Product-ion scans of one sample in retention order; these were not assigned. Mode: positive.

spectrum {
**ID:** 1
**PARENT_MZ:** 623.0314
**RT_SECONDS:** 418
质荷比, 相对强度 %
204.959, 4
289.934, 6
290.914, 5
331.941, 6
351.951, 6
352.931, 4
393.963, 16
413.970, 9
415.967, 8
455.985, 12
475.987, 11
477.985, 25
478.984, 4
540.004, 77
541.003, 5
558.018, 24
623.032, 100
}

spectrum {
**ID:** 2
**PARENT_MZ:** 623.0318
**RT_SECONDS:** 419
质荷比, 相对强度 %
289.931, 6
331.946, 8
351.951, 6
393.963, 19
395.955, 5
413.969, 8
415.964, 9
455.983, 9
457.980, 6
475.990, 18
477.985, 29
478.983, 4
540.003, 85
541.008, 10
558.015, 24
623.030, 100
}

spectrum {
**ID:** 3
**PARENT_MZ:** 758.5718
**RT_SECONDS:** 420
质荷比, 相对强度 %
86.071, 1
121.078, 1
123.095, 1
124.976, 2
137.113, 1
142.930, 1
153.106, 1
184.055, 100
185.058, 7
263.228, 1
264.228, 1
337.265, 3
439.224, 1
461.202, 1
462.197, 1
477.196, 3
478.354, 1
496.367, 2
575.503, 12
576.503, 5
577.517, 2
597.488, 1
598.488, 1
599.503, 12
600.505, 4
601.514, 3
755.472, 1
756.561, 3
}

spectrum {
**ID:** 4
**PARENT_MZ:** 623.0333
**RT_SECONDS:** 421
质荷比, 相对强度 %
274.917, 4
287.941, 4
290.917, 4
331.941, 6
351.951, 8
393.967, 14
395.960, 4
413.971, 11
415.969, 8
455.984, 12
457.977, 4
475.991, 17
477.986, 25
540.005, 72
541.008, 9
558.012, 21
623.031, 100
}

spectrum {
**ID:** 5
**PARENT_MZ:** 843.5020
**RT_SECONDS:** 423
质荷比, 相对强度 %
95.060, 2
109.078, 3
121.077, 4
135.090, 2
242.855, 3
245.212, 2
264.991, 3
283.006, 100
284.009, 4
285.019, 2
401.199, 2
470.167, 3
491.133, 2
561.486, 14
562.492, 11
575.503, 3
583.468, 4
584.465, 5
597.481, 2
599.506, 3
601.271, 2
621.478, 3
724.281, 2
788.497, 2
841.373, 4
841.591, 3
843.505, 23
}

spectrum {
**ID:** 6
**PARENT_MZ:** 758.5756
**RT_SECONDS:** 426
质荷比, 相对强度 %
95.060, 3
124.977, 1
163.988, 2
184.055, 100
185.060, 7
263.227, 2
337.265, 2
461.202, 2
475.159, 1
498.384, 1
575.503, 11
576.500, 3
577.508, 1
599.504, 10
600.508, 7
601.513, 2
673.542, 1
725.421, 1
755.450, 2
756.577, 2
758.576, 10
}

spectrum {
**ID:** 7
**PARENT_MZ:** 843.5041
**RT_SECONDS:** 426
质荷比, 相对强度 %
184.056, 2
201.105, 2
203.038, 3
283.006, 100
284.010, 7
285.011, 2
301.021, 2
342.760, 2
439.227, 2
463.126, 2
542.727, 2
561.439, 2
561.484, 14
562.489, 6
563.491, 4
564.503, 2
583.464, 4
599.503, 7
600.516, 2
601.263, 2
601.520, 2
621.507, 4
717.445, 2
786.496, 2
841.369, 3
843.502, 21
}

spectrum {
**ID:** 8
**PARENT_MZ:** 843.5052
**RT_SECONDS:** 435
质荷比, 相对强度 %
88.085, 7
225.206, 4
249.993, 5
264.995, 5
283.006, 100
284.007, 9
285.024, 6
561.486, 12
562.488, 7
583.470, 3
599.508, 7
601.257, 3
717.430, 4
840.699, 3
843.503, 22
}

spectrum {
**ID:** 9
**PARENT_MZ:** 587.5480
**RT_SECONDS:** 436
质荷比, 相对强度 %
237.094, 4
585.472, 5
587.550, 100
}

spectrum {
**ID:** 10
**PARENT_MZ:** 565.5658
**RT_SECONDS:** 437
质荷比, 相对强度 %
80.921, 2
151.125, 2
281.280, 14
282.267, 100
283.271, 19
284.277, 5
293.121, 2
299.295, 22
300.300, 6
309.317, 21
310.300, 90
311.304, 12
312.314, 3
327.327, 29
328.329, 6
563.369, 5
565.565, 12
}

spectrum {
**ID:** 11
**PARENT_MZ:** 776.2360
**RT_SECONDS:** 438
质荷比, 相对强度 %
124.978, 3
149.024, 4
181.067, 3
184.054, 100
223.048, 9
225.029, 4
284.996, 8
299.050, 14
341.009, 4
355.062, 25
356.061, 9
357.059, 5
359.022, 10
360.014, 3
371.091, 6
372.097, 3
445.122, 3
575.509, 5
589.517, 6
590.526, 6
595.458, 3
597.494, 8
598.490, 3
704.643, 3
}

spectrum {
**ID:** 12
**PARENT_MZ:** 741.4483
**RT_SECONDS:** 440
质荷比, 相对强度 %
95.059, 10
163.989, 12
184.055, 7
194.983, 19
236.133, 7
245.213, 9
262.239, 14
263.226, 8
300.280, 7
306.265, 10
337.263, 10
461.199, 24
463.212, 6
474.374, 11
549.487, 7
575.504, 8
599.501, 6
600.505, 7
601.519, 70
602.520, 33
603.532, 100
604.539, 36
605.538, 7
738.507, 7
738.625, 56
739.505, 11
739.632, 29
741.448, 85
}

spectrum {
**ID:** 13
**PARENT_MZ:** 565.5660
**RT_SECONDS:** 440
质荷比, 相对强度 %
97.040, 1
122.070, 1
209.067, 1
281.282, 21
282.267, 100
283.270, 23
284.281, 2
299.294, 27
300.294, 3
301.293, 2
309.314, 19
310.300, 99
311.303, 19
327.325, 20
328.332, 5
565.561, 13
}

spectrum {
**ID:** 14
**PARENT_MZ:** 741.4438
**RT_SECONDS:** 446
质荷比, 相对强度 %
81.043, 7
123.093, 11
142.925, 10
163.129, 7
163.989, 11
194.986, 11
236.135, 15
295.144, 8
306.271, 13
461.198, 48
462.197, 10
463.206, 9
474.377, 18
475.381, 8
575.506, 16
597.478, 9
599.505, 11
600.505, 8
601.519, 70
602.524, 27
603.533, 100
604.534, 33
605.540, 8
738.514, 7
738.621, 73
739.509, 8
739.628, 47
741.447, 81
}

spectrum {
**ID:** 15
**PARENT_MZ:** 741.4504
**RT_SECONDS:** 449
质荷比, 相对强度 %
93.042, 6
121.078, 7
123.094, 8
133.078, 7
163.986, 7
184.054, 7
194.985, 13
236.134, 10
263.225, 15
306.268, 7
461.204, 34
462.200, 13
463.206, 7
474.374, 24
500.391, 15
575.490, 6
597.484, 15
599.500, 7
601.516, 54
602.522, 13
603.531, 86
604.536, 31
605.539, 9
738.500, 7
738.627, 76
739.459, 7
739.625, 43
741.449, 100
}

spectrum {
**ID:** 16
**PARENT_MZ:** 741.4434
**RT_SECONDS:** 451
质荷比, 相对强度 %
109.077, 6
119.060, 5
124.914, 9
142.927, 5
163.988, 9
194.116, 4
194.987, 14
236.139, 7
306.271, 5
307.271, 7
456.366, 11
461.197, 27
462.205, 8
474.378, 22
475.374, 5
500.393, 6
575.497, 6
597.485, 5
599.499, 6
600.515, 5
601.518, 38
602.525, 18
603.534, 59
604.534, 20
622.488, 6
738.625, 37
739.635, 24
741.447, 100
}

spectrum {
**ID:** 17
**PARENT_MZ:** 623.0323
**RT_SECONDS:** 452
质荷比, 相对强度 %
269.929, 5
289.930, 6
309.943, 5
329.948, 4
331.942, 8
353.952, 6
393.964, 13
413.972, 6
415.962, 8
455.984, 24
457.983, 7
475.987, 13
477.988, 31
478.982, 7
540.003, 94
541.005, 10
558.018, 27
621.414, 10
623.032, 100
}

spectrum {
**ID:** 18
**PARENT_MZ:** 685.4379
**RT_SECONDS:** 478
质荷比, 相对强度 %
80.923, 5
683.450, 7
683.639, 9
685.439, 100
}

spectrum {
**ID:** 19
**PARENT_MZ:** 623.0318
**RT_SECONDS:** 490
质荷比, 相对强度 %
125.966, 8
132.967, 6
137.041, 6
176.052, 6
331.943, 17
333.944, 6
351.946, 8
371.960, 14
393.961, 22
411.977, 6
413.972, 10
415.963, 10
455.980, 19
475.988, 15
477.988, 50
478.981, 7
495.996, 6
540.000, 100
541.000, 9
558.016, 24
620.439, 6
621.417, 18
623.033, 90
}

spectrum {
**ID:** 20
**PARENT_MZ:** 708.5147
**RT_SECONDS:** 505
质荷比, 相对强度 %
176.048, 3
439.199, 9
479.216, 3
495.263, 72
496.267, 25
497.271, 3
551.327, 100
552.326, 27
553.331, 10
607.389, 83
608.389, 42
609.401, 6
663.455, 62
664.454, 35
665.461, 6
666.458, 3
}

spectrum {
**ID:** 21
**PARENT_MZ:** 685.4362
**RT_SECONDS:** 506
质荷比, 相对强度 %
683.633, 1
685.436, 100
}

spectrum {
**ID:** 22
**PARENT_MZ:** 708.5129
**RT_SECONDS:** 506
质荷比, 相对强度 %
383.133, 5
439.197, 17
440.204, 4
495.263, 77
496.265, 27
497.266, 4
551.326, 100
552.331, 37
553.328, 7
554.345, 2
607.289, 2
607.391, 91
608.395, 44
609.400, 11
610.403, 2
663.456, 59
664.459, 44
665.466, 8
}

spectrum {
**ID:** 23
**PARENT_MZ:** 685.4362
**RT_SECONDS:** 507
质荷比, 相对强度 %
685.436, 100
}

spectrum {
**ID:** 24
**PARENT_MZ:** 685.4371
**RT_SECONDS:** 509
质荷比, 相对强度 %
685.437, 100
}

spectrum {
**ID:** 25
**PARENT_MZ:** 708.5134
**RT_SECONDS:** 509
质荷比, 相对强度 %
363.160, 1
383.136, 2
439.197, 13
440.205, 5
495.263, 83
496.266, 28
497.271, 4
551.327, 100
552.331, 39
553.331, 7
554.338, 2
607.390, 98
608.395, 45
609.397, 9
663.455, 80
664.457, 40
665.462, 6
666.466, 1
708.512, 3
}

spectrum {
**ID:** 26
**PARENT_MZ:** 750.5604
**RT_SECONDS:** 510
质荷比, 相对强度 %
86.069, 11
88.085, 50
439.200, 9
440.193, 4
495.206, 5
495.258, 64
496.268, 32
497.261, 5
551.324, 71
552.325, 26
553.333, 11
607.389, 100
608.394, 37
609.386, 13
663.454, 91
664.458, 47
665.457, 13
685.440, 12
686.444, 8
747.535, 4
750.570, 11
}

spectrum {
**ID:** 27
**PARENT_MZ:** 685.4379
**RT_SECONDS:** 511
质荷比, 相对强度 %
685.437, 100
}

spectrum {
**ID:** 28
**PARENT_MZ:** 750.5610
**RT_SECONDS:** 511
质荷比, 相对强度 %
86.070, 15
87.029, 4
88.085, 60
176.046, 7
226.936, 6
255.083, 5
439.197, 11
440.205, 6
495.264, 79
496.266, 21
551.330, 77
552.329, 36
607.390, 83
608.395, 44
609.396, 10
663.385, 5
663.454, 100
664.458, 43
665.467, 11
685.440, 11
748.536, 4
750.571, 10
}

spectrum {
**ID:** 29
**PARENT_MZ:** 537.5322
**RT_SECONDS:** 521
质荷比, 相对强度 %
90.946, 1
181.061, 1
189.030, 2
255.242, 1
264.252, 2
281.282, 20
282.267, 100
283.270, 21
284.269, 1
299.294, 27
300.298, 3
499.277, 1
535.303, 1
537.532, 4
}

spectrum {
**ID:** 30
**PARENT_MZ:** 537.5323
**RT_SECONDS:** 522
质荷比, 相对强度 %
133.996, 1
176.047, 1
256.248, 1
281.283, 14
282.267, 100
283.270, 21
284.275, 2
299.294, 21
300.296, 5
535.326, 1
537.537, 3
}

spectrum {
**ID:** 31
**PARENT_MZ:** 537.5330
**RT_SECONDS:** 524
质荷比, 相对强度 %
80.920, 1
176.047, 2
281.283, 20
282.267, 100
283.271, 16
284.276, 2
299.295, 21
300.299, 5
535.276, 1
537.534, 3
}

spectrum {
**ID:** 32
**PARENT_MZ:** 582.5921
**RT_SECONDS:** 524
质荷比, 相对强度 %
235.115, 3
281.284, 27
282.268, 100
283.271, 24
299.295, 44
300.297, 10
537.534, 17
538.531, 5
}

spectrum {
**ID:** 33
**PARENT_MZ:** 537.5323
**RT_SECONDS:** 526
质荷比, 相对强度 %
123.017, 3
191.019, 3
264.252, 4
281.282, 28
282.268, 100
283.271, 19
284.278, 6
299.293, 15
300.300, 7
365.169, 3
499.276, 3
535.272, 3
537.536, 4
}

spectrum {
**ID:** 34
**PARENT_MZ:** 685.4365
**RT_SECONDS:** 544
质荷比, 相对强度 %
123.018, 3
216.912, 4
271.035, 4
290.966, 3
682.431, 4
683.438, 4
683.641, 5
685.438, 100
}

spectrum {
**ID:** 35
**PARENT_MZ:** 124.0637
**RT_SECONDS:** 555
质荷比, 相对强度 %
79.025, 4
83.032, 17
84.031, 5
107.035, 19
108.039, 5
122.074, 11
124.063, 100
}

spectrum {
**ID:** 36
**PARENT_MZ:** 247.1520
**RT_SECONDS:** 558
质荷比, 相对强度 %
83.032, 6
107.036, 6
117.935, 2
124.064, 100
125.065, 4
135.948, 3
147.069, 2
148.066, 26
149.068, 2
165.093, 10
166.096, 2
189.094, 3
212.863, 2
228.217, 3
}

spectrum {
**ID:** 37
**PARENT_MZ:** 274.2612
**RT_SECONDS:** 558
质荷比, 相对强度 %
88.048, 10
102.067, 4
106.061, 6
117.047, 3
230.118, 2
230.231, 7
254.240, 3
256.249, 16
257.251, 4
274.261, 100
}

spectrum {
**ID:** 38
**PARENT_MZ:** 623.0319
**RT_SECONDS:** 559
质荷比, 相对强度 %
125.968, 5
287.935, 5
289.933, 4
331.945, 8
351.948, 7
353.944, 5
393.963, 18
395.963, 6
413.968, 6
415.971, 13
455.983, 16
475.991, 14
477.985, 25
478.989, 4
540.003, 81
541.008, 12
558.015, 26
559.013, 4
602.022, 4
623.031, 100
}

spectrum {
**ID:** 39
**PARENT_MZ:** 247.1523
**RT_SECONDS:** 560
质荷比, 相对强度 %
94.917, 4
119.948, 6
124.063, 100
125.064, 6
133.950, 4
135.948, 12
145.946, 8
147.960, 4
148.065, 15
153.960, 5
165.093, 8
187.082, 4
189.092, 7
204.844, 4
230.872, 5
}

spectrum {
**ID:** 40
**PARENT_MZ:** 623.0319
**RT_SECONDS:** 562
质荷比, 相对强度 %
287.938, 5
289.931, 6
331.946, 6
351.952, 5
393.964, 16
395.961, 4
413.972, 13
415.965, 9
416.955, 4
455.982, 18
475.987, 17
477.984, 35
478.972, 5
540.004, 87
541.009, 9
558.015, 29
559.015, 5
623.032, 100
}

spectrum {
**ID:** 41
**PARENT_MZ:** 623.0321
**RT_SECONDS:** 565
质荷比, 相对强度 %
125.967, 4
269.924, 5
289.931, 5
290.916, 4
311.941, 4
331.945, 11
333.942, 4
351.950, 8
353.950, 5
373.956, 4
391.969, 3
393.963, 18
395.964, 3
411.981, 4
413.971, 13
415.966, 12
455.982, 13
457.979, 7
475.989, 17
477.984, 35
540.003, 82
541.007, 9
558.015, 24
623.032, 100
}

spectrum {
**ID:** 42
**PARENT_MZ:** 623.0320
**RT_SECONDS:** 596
质荷比, 相对强度 %
289.932, 7
290.916, 5
291.925, 4
329.946, 4
331.946, 9
333.940, 5
351.950, 8
352.937, 4
353.948, 5
393.963, 17
395.957, 4
413.973, 10
415.968, 10
455.982, 17
457.979, 6
475.989, 18
477.986, 28
540.003, 79
541.003, 8
558.014, 22
623.032, 100
}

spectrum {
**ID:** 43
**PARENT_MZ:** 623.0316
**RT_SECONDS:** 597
质荷比, 相对强度 %
287.937, 4
289.931, 4
329.951, 4
331.943, 10
351.951, 6
353.947, 6
393.964, 20
413.971, 12
415.967, 10
455.983, 19
457.979, 6
475.991, 17
477.985, 35
540.004, 78
541.004, 10
558.014, 26
623.032, 100
}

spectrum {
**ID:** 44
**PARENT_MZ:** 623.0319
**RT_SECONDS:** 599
质荷比, 相对强度 %
289.933, 6
291.928, 4
331.943, 8
351.952, 8
353.946, 4
373.958, 4
393.963, 18
395.962, 4
413.972, 12
415.968, 9
455.984, 14
457.981, 5
475.989, 15
477.986, 29
478.985, 4
540.004, 86
541.008, 9
558.015, 24
623.031, 100
}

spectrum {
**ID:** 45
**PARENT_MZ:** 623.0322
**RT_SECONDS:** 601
质荷比, 相对强度 %
289.932, 5
331.944, 8
351.953, 7
393.964, 16
411.975, 4
413.970, 12
415.966, 10
416.964, 4
455.983, 14
457.977, 6
475.989, 16
477.985, 29
478.986, 4
540.004, 86
541.004, 11
558.017, 29
623.032, 100
}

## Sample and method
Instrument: impact HD
This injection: run type: pooled QC
Title: Mount Pisgah Mushrooms 2019 Samples
Repository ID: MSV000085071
